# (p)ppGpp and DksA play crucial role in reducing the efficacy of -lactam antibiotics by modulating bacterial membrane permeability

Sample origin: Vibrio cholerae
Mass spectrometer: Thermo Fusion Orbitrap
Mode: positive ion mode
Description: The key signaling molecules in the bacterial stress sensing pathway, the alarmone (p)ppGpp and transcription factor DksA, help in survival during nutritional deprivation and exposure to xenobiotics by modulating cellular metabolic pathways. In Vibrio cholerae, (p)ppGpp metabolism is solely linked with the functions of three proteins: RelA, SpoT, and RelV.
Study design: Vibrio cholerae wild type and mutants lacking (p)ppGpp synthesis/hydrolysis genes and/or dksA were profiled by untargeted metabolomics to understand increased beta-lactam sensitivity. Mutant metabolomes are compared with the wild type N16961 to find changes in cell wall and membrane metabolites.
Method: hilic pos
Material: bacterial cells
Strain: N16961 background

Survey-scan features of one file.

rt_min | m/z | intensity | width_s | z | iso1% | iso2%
21.21 | 155.154 | 1.1e4 | 32 | - | - | -
21.21 | 901.431 | 5.5e3 | 12 | - | - | -
21.23 | 228.813 | 6.8e3 | 106 | - | - | -
21.26 | 532.533 | 7.1e3 | 66 | - | - | -
21.26 | 462.664 | 5.3e3 | 16 | - | - | -
21.29 | 198.160 | 7.8e3 | 83 | - | - | -
21.29 | 331.762 | 7.4e3 | 174 | - | - | -
21.29 | 361.981 | 6.0e3 | 48 | - | - | -
21.29 | 153.139 | 5.5e3 | 46 | - | - | -
21.32 | 184.181 | 7.9e3 | 87 | - | - | -
21.32 | 246.160 | 7.7e3 | 21 | - | - | -
21.35 | 139.075 | 6.6e3 | 23 | - | - | -
21.35 | 157.134 | 5.7e3 | 34 | - | - | -
21.35 | 614.484 | 5.4e3 | 20 | - | - | -
21.38 | 351.330 | 5.6e3 | 9 | - | - | -
21.41 | 192.138 | 1.6e4 | 53 | - | - | -
21.41 | 434.313 | 1.4e4 | 14 | - | - | -
21.41 | 414.215 | 7.2e3 | 23 | - | - | -
21.41 | 232.144 | 6.4e3 | 36 | - | - | -
21.41 | 257.248 | 5.7e3 | 35 | - | - | -
21.44 | 136.076 | 6.0e3 | 75 | - | - | -
21.44 | 354.226 | 5.9e3 | 48 | - | - | -
21.44 | 966.218 | 5.5e3 | 16 | - | - | -
21.47 | 567.536 | 7.7e3 | 131 | - | - | -
21.50 | 178.123 | 4.6e4 | 59 | 1 | 15 | -
21.50 | 207.159 | 8.9e3 | 34 | - | - | -
21.50 | 425.663 | 6.9e3 | 156 | - | - | -
21.50 | 230.810 | 6.2e3 | 30 | - | - | -
21.53 | 390.729 | 6.7e3 | 101 | - | - | -
21.53 | 289.237 | 6.2e3 | 53 | - | - | -
21.53 | 583.510 | 5.9e3 | 76 | - | - | -
21.56 | 226.180 | 6.5e3 | 80 | - | - | -
21.56 | 606.465 | 6.4e3 | 66 | - | - | -
21.56 | 133.086 | 6.3e3 | 23 | - | - | -
21.59 | 137.046 | 5.7e3 | 92 | - | - | -
21.59 | 934.269 | 5.3e3 | 30 | - | - | -
21.62 | 309.247 | 9.0e3 | 146 | - | - | -
21.62 | 913.339 | 5.4e3 | 12 | - | - | -
21.65 | 101.107 | 1.1e4 | 75 | - | - | -
21.65 | 706.354 | 5.9e3 | 21 | - | - | -
